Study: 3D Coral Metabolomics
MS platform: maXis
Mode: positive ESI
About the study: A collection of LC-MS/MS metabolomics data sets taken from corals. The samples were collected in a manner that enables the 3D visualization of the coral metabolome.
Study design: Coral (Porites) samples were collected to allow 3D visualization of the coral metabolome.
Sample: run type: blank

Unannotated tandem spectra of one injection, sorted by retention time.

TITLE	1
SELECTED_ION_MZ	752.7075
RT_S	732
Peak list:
123.1115   11
128.0861   11
164.8186   10
186.1254   10
233.1145   10
254.8224   21
256.8162   15
259.1115   11
273.1721   11
287.2637   12
369.8220   11
370.7408   14
372.7423   41
374.7322   18
376.7264   25
399.7524   11
425.0325   14
427.7337   21
428.6964   65
429.7336   14
430.6950   59
431.7244   13
432.6912   100
432.7763   12
434.6884   42
464.2109   10
483.6934   20
484.8074   11
485.6917   25
486.6537   39
487.6902   15
488.6537   66
534.7165   10
538.7081   17
543.6744   11
544.6140   21

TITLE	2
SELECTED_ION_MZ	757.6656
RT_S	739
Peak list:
147.0096   11
184.8893   14
200.1168   18
227.1332   12
251.0020   13
254.8282   35
256.8198   36
258.8149   15
264.8535   14
272.7995   15
279.9709   11
316.7758   11
337.9049   13
370.7401   16
372.7383   24
374.7356   13
428.6984   18
430.6993   48
432.6918   73
432.7711   17
434.6880   39
436.6897   11
443.0083   15
463.9315   16
475.3042   13
486.6617   33
488.6573   89
490.6518   100
492.6526   29
543.6588   12
544.6165   13
545.6552   13
546.6137   44
546.7155   12
548.6053   42
580.5023   14

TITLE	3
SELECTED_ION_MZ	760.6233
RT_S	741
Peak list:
147.0506   14
148.9879   12
153.0947   14
165.0930   18
196.8639   22
198.8629   14
216.9236   12
254.8233   53
256.8211   45
258.8152   19
260.8173   24
281.8369   12
314.7771   19
357.1177   16
370.7339   15
372.7377   19
374.7392   28
376.7354   19
390.7682   13
428.6930   45
430.6969   43
432.6924   58
434.6955   18
486.6588   21
488.6560   27
490.6523   93
492.6548   60
494.6561   42
544.6143   20
546.6134   63
548.6152   100
550.6103   39
602.5742   18
604.5693   26
606.5689   15
643.4275   21

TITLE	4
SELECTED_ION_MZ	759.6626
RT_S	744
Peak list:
124.0821   14
147.0115   22
168.0429   15
196.8655   21
216.9111   16
238.0429   16
254.8203   22
256.8243   14
258.8096   24
271.1071   16
312.7790   17
314.7725   21
316.7870   26
370.7392   20
372.7349   55
374.7282   26
392.9547   15
428.6962   31
430.6941   54
430.7352   24
432.6922   52
436.6884   15
486.6630   13
488.6523   52
488.7432   13
490.6544   100
492.7256   13
495.7485   17
541.6821   14
543.6530   17
544.1463   15
544.6105   16
546.6157   74
548.3882   15
548.6075   61
550.6010   35

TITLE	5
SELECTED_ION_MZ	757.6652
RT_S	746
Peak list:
89.0562   15
128.0668   13
144.0122   13
196.8600   12
215.8825   12
216.9295   12
220.1355   14
254.8227   23
312.7794   29
314.7795   18
343.0623   13
372.7388   37
374.7361   18
376.7208   16
376.7495   17
378.7215   25
380.7653   12
413.0921   15
415.1917   12
428.7015   25
429.7535   14
430.7021   40
432.6975   20
434.6909   55
436.6893   22
438.6807   12
462.2377   13
486.6602   42
488.6550   74
490.6558   100
492.6509   44
544.6166   25
546.6141   23
546.6878   14
548.6153   64
550.6074   16

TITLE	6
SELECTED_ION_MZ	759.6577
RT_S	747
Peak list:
167.0424   15
175.0285   15
196.8643   19
198.8624   27
254.8205   24
256.8167   50
258.8182   39
264.8567   14
282.8856   18
312.7793   14
314.7809   28
348.3105   14
358.1024   15
372.7417   25
374.7405   14
385.0362   16
388.7139   19
428.7015   24
430.7015   87
432.7046   25
434.6947   22
436.6832   25
438.6775   15
438.7591   17
486.6588   22
488.6566   80
490.6523   94
492.0126   14
492.6520   69
539.7748   14
544.6274   30
546.6144   100
548.6094   60
550.6169   24
554.8705   15
604.5557   14

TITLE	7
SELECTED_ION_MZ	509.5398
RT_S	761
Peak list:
80.9466   22
102.0864   14
138.9043   17
140.8995   23
145.0220   16
177.1323   15
184.8934   15
198.8607   21
207.0587   17
207.1045   14
208.8935   13
218.0918   13
223.0250   16
230.9857   21
242.8414   19
256.2542   30
258.8141   18
270.3146   24
273.1096   14
282.1586   20
284.2931   48
285.3013   29
295.9640   20
301.1609   16
331.1587   16
332.8315   14
339.1571   14
366.0775   16
388.3132   15
389.1324   18
396.1992   19
452.3848   18
455.2390   21
465.2137   14
506.3323   16
509.5461   100

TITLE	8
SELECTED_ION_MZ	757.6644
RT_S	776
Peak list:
89.0600   19
124.0871   17
163.0561   17
166.1215   18
196.8605   18
198.8601   22
239.0940   21
254.8255   34
256.8201   70
258.8152   25
285.1305   17
289.2370   15
312.7792   16
314.7797   29
316.7771   19
326.7692   15
341.8155   17
372.7373   21
383.7644   15
428.4073   16
428.7039   38
428.7653   17
430.7009   44
432.6944   65
434.6952   39
485.7060   18
486.6535   25
487.6923   20
488.6561   100
490.6561   71
540.7087   17
541.6660   15
544.6220   26
546.6169   64
548.6160   32
550.6071   16

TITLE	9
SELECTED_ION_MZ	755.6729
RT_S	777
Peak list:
131.9992   12
141.1631   12
167.8419   19
182.0935   14
198.8582   13
211.0979   15
254.8181   15
256.8225   38
258.8116   11
288.9484   13
292.9325   12
300.7481   12
312.7813   11
314.7733   13
316.7870   11
340.0228   12
347.1787   12
358.2780   15
372.7380   27
374.7316   15
428.7012   38
430.6937   47
432.6906   45
434.6859   32
434.7485   13
477.1028   12
486.6536   46
488.2833   12
488.6547   100
490.6541   72
492.8888   14
543.6480   13
546.5984   18
641.2786   12
642.9157   15
701.0132   13

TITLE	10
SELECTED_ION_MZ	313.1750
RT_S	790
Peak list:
106.0572   12
107.9573   15
132.0605   12
133.0791   16
136.0863   11
136.1095   11
145.0657   13
146.0697   14
148.0827   21
149.1083   12
161.9981   12
172.0824   20
174.0846   12
176.0283   12
186.1066   13
189.0442   11
189.1143   23
191.1299   15
193.1000   12
196.0814   36
212.1066   13
213.1054   35
230.1378   100
231.1158   13
231.1451   16
239.1169   14
254.1405   30
255.1442   11
256.1224   22
257.1412   11
266.2026   11
268.0904   11
271.1653   16
271.1914   11
273.1493   13
278.1494   11
